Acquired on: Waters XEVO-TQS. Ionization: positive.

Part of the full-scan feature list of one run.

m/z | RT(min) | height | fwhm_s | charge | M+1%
129.967 | 0.25 | 6.2e7 | 6 | - | -
129.903 | 0.25 | 5.9e7 | 6 | - | -
130.031 | 0.25 | 5.8e7 | 6 | - | -
129.839 | 0.25 | 5.7e7 | 12 | - | -
130.223 | 0.25 | 5.6e7 | 6 | - | -
129.775 | 0.25 | 5.6e7 | 8 | - | -
130.095 | 0.25 | 5.5e7 | 10 | - | -
130.159 | 0.25 | 5.4e7 | 12 | - | -
129.711 | 0.25 | 4.6e7 | 10 | - | -
130.287 | 0.25 | 4.6e7 | 12 | - | -
129.647 | 0.25 | 4.4e7 | 14 | - | -
130.351 | 0.25 | 4.2e7 | 10 | - | -
147.898 | 0.25 | 4.0e7 | 14 | - | -
147.962 | 0.25 | 3.1e7 | 10 | - | -
129.519 | 0.25 | 3.1e7 | 18 | - | -
130.415 | 0.25 | 2.4e7 | 10 | - | -
83.858 | 0.25 | 2.2e7 | 14 | - | -
161.666 | 0.29 | 1.3e8 | 10 | - | -
144.120 | 0.29 | 7.9e7 | 8 | - | -
143.928 | 0.29 | 7.5e7 | 8 | - | -
155.903 | 0.29 | 4.2e7 | 27 | - | -
156.159 | 0.29 | 4.1e7 | 24 | - | -
155.647 | 0.29 | 3.7e7 | 18 | - | -
104.479 | 0.32 | 1.3e8 | 8 | - | -
144.888 | 0.32 | 1.2e8 | 8 | - | -
103.519 | 0.32 | 1.2e8 | 6 | - | -
121.642 | 0.32 | 1.1e8 | 27 | - | -
144.952 | 0.32 | 1.1e8 | 8 | - | -
144.696 | 0.32 | 1.1e8 | 8 | - | -
144.824 | 0.32 | 1.1e8 | 8 | - | -
144.760 | 0.32 | 1.1e8 | 8 | - | -
145.016 | 0.32 | 1.1e8 | 8 | - | -
145.080 | 0.32 | 1.1e8 | 8 | - | -
145.144 | 0.32 | 1.0e8 | 8 | - | -
128.814 | 0.32 | 9.7e7 | 10 | - | -
128.878 | 0.32 | 9.5e7 | 8 | - | -
144.504 | 0.32 | 9.5e7 | 8 | - | -
144.568 | 0.32 | 9.2e7 | 8 | - | -
144.440 | 0.32 | 9.2e7 | 8 | - | -
144.632 | 0.32 | 9.1e7 | 8 | - | -
104.543 | 0.32 | 8.9e7 | 6 | - | -
129.071 | 0.32 | 8.8e7 | 8 | - | -
128.942 | 0.32 | 8.8e7 | 10 | - | -
145.208 | 0.32 | 8.3e7 | 8 | - | -
128.622 | 0.32 | 7.9e7 | 8 | - | -
129.199 | 0.32 | 6.9e7 | 8 | - | -
128.558 | 0.32 | 6.9e7 | 10 | - | -
145.272 | 0.32 | 6.8e7 | 8 | - | -
160.834 | 0.32 | 6.3e7 | 10 | - | -
203.930 | 0.32 | 6.2e7 | 6 | - | -
204.186 | 0.32 | 6.2e7 | 6 | - | -
160.706 | 0.32 | 6.2e7 | 10 | - | -
160.962 | 0.32 | 6.1e7 | 10 | - | -
160.898 | 0.32 | 6.0e7 | 10 | - | -
160.770 | 0.32 | 6.0e7 | 10 | - | -
306.830 | 0.32 | 5.9e7 | 8 | - | -
161.026 | 0.32 | 5.9e7 | 10 | - | -
307.086 | 0.32 | 5.8e7 | 6 | - | -
306.702 | 0.32 | 5.7e7 | 6 | - | -
306.958 | 0.32 | 5.7e7 | 6 | - | -
129.263 | 0.32 | 5.6e7 | 10 | - | -
161.090 | 0.32 | 5.6e7 | 10 | - | -
307.022 | 0.32 | 5.6e7 | 6 | - | -
306.638 | 0.32 | 5.3e7 | 6 | - | -
290.887 | 0.32 | 5.3e7 | 8 | - | -
307.150 | 0.32 | 5.3e7 | 6 | - | -
161.538 | 0.32 | 5.2e7 | 10 | - | -
203.802 | 0.32 | 5.2e7 | 6 | - | -
306.766 | 0.32 | 5.2e7 | 6 | - | -
290.951 | 0.32 | 5.2e7 | 10 | - | -
291.143 | 0.32 | 5.1e7 | 8 | - | -
162.563 | 0.32 | 4.9e7 | 12 | - | -
306.894 | 0.32 | 4.9e7 | 6 | - | -
290.823 | 0.32 | 4.9e7 | 10 | - | -
161.154 | 0.32 | 4.9e7 | 10 | - | -
160.513 | 0.32 | 4.9e7 | 8 | - | -
290.759 | 0.32 | 4.9e7 | 8 | - | -
204.378 | 0.32 | 4.8e7 | 6 | - | -
160.642 | 0.32 | 4.8e7 | 8 | - | -
160.577 | 0.32 | 4.7e7 | 10 | - | -
307.214 | 0.32 | 4.7e7 | 8 | - | -
104.991 | 0.32 | 4.6e7 | 6 | - | -
132.080 | 0.32 | 4.5e7 | 22 | - | -
306.574 | 0.32 | 4.4e7 | 6 | - | -
307.278 | 0.32 | 4.4e7 | 6 | - | -
290.695 | 0.32 | 4.4e7 | 8 | - | -
118.952 | 0.32 | 4.4e7 | 12 | - | -
104.927 | 0.32 | 4.3e7 | 6 | - | -
119.144 | 0.32 | 4.3e7 | 12 | - | -
291.207 | 0.32 | 4.3e7 | 8 | - | -
307.342 | 0.32 | 4.2e7 | 6 | - | -
161.218 | 0.32 | 4.2e7 | 10 | - | -
155.967 | 0.32 | 4.2e7 | 22 | - | -
290.630 | 0.32 | 4.0e7 | 8 | - | -
132.208 | 0.32 | 4.0e7 | 16 | - | -
105.184 | 0.32 | 4.0e7 | 6 | - | -
204.442 | 0.32 | 4.0e7 | 6 | - | -
131.952 | 0.32 | 3.9e7 | 20 | - | -
131.888 | 0.32 | 3.9e7 | 16 | - | -
155.775 | 0.32 | 3.9e7 | 22 | - | -
105.120 | 0.32 | 3.9e7 | 6 | - | -
118.824 | 0.32 | 3.8e7 | 10 | - | -
131.760 | 0.32 | 3.7e7 | 22 | - | -
118.760 | 0.32 | 3.7e7 | 12 | - | -
145.336 | 0.32 | 3.7e7 | 8 | - | -
131.696 | 0.32 | 3.6e7 | 22 | - | -
291.335 | 0.32 | 3.6e7 | 10 | - | -
132.337 | 0.32 | 3.5e7 | 16 | - | -
160.385 | 0.32 | 3.4e7 | 12 | - | -
131.632 | 0.32 | 3.1e7 | 16 | - | -
104.671 | 0.32 | 3.0e7 | 6 | - | -
133.938 | 0.32 | 2.9e7 | 16 | - | -
204.506 | 0.32 | 2.8e7 | 6 | - | -
156.351 | 0.32 | 2.7e7 | 24 | - | -
132.401 | 0.32 | 2.6e7 | 16 | - | -
158.208 | 0.32 | 2.5e7 | 14 | - | -
161.282 | 0.32 | 2.5e7 | 10 | - | -
119.721 | 0.32 | 2.4e7 | 12 | - | -
158.144 | 0.32 | 2.4e7 | 12 | - | -
163.139 | 0.32 | 2.0e7 | 14 | - | -
158.272 | 0.32 | 2.0e7 | 16 | - | -
157.888 | 0.32 | 1.9e7 | 12 | - | -
204.570 | 0.32 | 1.9e7 | 6 | - | -
158.336 | 0.32 | 1.9e7 | 18 | - | -
307.535 | 0.32 | 1.7e7 | 14 | - | -
161.474 | 0.32 | 1.7e7 | 14 | - | -
132.465 | 0.32 | 1.6e7 | 16 | - | -
132.144 | 0.36 | 4.4e7 | 20 | - | -
132.273 | 0.36 | 3.8e7 | 16 | - | -
131.568 | 0.36 | 2.1e7 | 20 | - | -
312.977 | 0.39 | 2.6e7 | 22 | - | -
109.923 | 0.39 | 1.2e7 | 16 | - | -
115.750 | 0.39 | 9.0e6 | 20 | - | -
116.135 | 0.39 | 8.9e6 | 22 | - | -
116.263 | 0.39 | 8.4e6 | 20 | - | -
121.450 | 0.42 | 1.6e7 | 29 | - | -
110.115 | 0.42 | 1.2e7 | 16 | - | -
116.070 | 0.42 | 1.0e7 | 20 | - | -
184.463 | 0.42 | 9.9e6 | 12 | - | -
110.307 | 0.42 | 9.6e6 | 20 | - | -
132.529 | 0.42 | 8.5e6 | 12 | - | -
117.031 | 0.42 | 7.4e6 | 24 | - | -
131.504 | 0.46 | 1.4e7 | 29 | - | -
109.730 | 0.46 | 1.0e7 | 20 | - | -
156.479 | 0.46 | 9.6e6 | 22 | - | -
116.006 | 0.46 | 8.9e6 | 27 | - | -
110.371 | 0.46 | 8.8e6 | 8 | - | -
148.218 | 0.46 | 8.7e6 | 12 | - | -
109.666 | 0.46 | 8.7e6 | 12 | - | -
148.090 | 0.49 | 7.9e6 | 10 | - | -
147.706 | 0.49 | 6.5e6 | 10 | - | -
137.075 | 0.53 | 9.2e7 | 18 | - | -
136.947 | 0.53 | 8.4e7 | 18 | - | -
137.011 | 0.53 | 8.3e7 | 18 | - | -
137.139 | 0.53 | 8.1e7 | 18 | - | -
137.204 | 0.53 | 7.9e7 | 18 | - | -
136.819 | 0.53 | 7.5e7 | 20 | - | -
136.883 | 0.53 | 7.5e7 | 18 | - | -
136.755 | 0.53 | 7.0e7 | 18 | - | -
136.691 | 0.53 | 6.7e7 | 18 | - | -
137.268 | 0.53 | 6.6e7 | 18 | - | -
136.627 | 0.53 | 6.3e7 | 18 | - | -
137.332 | 0.53 | 5.5e7 | 18 | - | -
136.563 | 0.53 | 5.3e7 | 18 | - | -
137.396 | 0.53 | 3.8e7 | 20 | - | -
136.499 | 0.53 | 3.5e7 | 20 | - | -
137.460 | 0.53 | 2.2e7 | 16 | - | -
137.972 | 0.53 | 9.6e6 | 20 | - | -
138.036 | 0.53 | 9.0e6 | 16 | - | -
291.079 | 0.53 | 8.9e6 | 14 | - | -
138.100 | 0.53 | 8.4e6 | 12 | - | -
153.085 | 0.56 | 2.0e7 | 8 | - | -
152.893 | 0.56 | 2.0e7 | 12 | - | -
153.149 | 0.56 | 2.0e7 | 12 | - | -
153.213 | 0.56 | 1.9e7 | 8 | - | -
153.021 | 0.56 | 1.8e7 | 8 | - | -
152.957 | 0.56 | 1.8e7 | 10 | - | -
152.765 | 0.56 | 1.8e7 | 10 | - | -
152.701 | 0.56 | 1.7e7 | 8 | - | -
153.277 | 0.56 | 1.6e7 | 8 | - | -
152.829 | 0.56 | 1.6e7 | 6 | - | -
154.110 | 0.56 | 1.2e7 | 14 | - | -
131.440 | 0.56 | 5.9e6 | 84 | - | -
126.125 | 0.56 | 5.4e6 | 14 | - | -
79.695 | 0.63 | 2.2e7 | 10 | - | -
96.282 | 0.63 | 1.2e7 | 20 | - | -
456.974 | 0.63 | 1.0e7 | 12 | - | -
457.358 | 0.63 | 6.6e6 | 8 | - | -
123.499 | 0.66 | 1.1e8 | 12 | - | -
80.015 | 0.66 | 2.8e7 | 12 | - | -
79.951 | 0.66 | 2.7e7 | 12 | - | -
79.887 | 0.66 | 2.7e7 | 12 | - | -
79.823 | 0.66 | 2.7e7 | 12 | - | -
80.079 | 0.66 | 2.4e7 | 12 | - | -
96.090 | 0.66 | 1.9e7 | 10 | - | -
95.962 | 0.66 | 1.8e7 | 20 | - | -
95.770 | 0.66 | 1.6e7 | 8 | - | -
80.335 | 0.66 | 1.6e7 | 8 | - | -
96.026 | 0.66 | 1.6e7 | 10 | - | -
95.834 | 0.66 | 1.5e7 | 20 | - | -
